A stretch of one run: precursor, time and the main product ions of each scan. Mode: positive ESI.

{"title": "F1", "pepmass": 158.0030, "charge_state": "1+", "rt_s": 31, "peak_list": [[78.9977, 17], [97.0081, 54], [106.9923, 85], [125.0027, 100]]}

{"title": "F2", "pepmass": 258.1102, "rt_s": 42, "peak_list": [[86.0970, 7], [104.1074, 100], [125.0001, 10], [184.0734, 8], [258.1107, 17]]}

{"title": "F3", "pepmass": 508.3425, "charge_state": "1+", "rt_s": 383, "peak_list": [[81.0704, 9], [93.0705, 8], [95.0498, 8], [95.0862, 9], [105.0706, 7], [107.0861, 8], [109.0654, 9], [110.0967, 12], [119.0861, 7], [133.1016, 8], [137.0602, 7], [145.1015, 8], [427.1740, 9], [455.2106, 9], [473.1666, 10], [473.2207, 12], [491.1911, 9], [508.3431, 100]]}

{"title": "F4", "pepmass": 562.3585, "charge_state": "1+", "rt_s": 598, "peak_list": [[86.0969, 5], [104.1073, 100], [132.1019, 22], [178.1072, 5]]}

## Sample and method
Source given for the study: environmental samples
MS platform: Q Exactive
Preparation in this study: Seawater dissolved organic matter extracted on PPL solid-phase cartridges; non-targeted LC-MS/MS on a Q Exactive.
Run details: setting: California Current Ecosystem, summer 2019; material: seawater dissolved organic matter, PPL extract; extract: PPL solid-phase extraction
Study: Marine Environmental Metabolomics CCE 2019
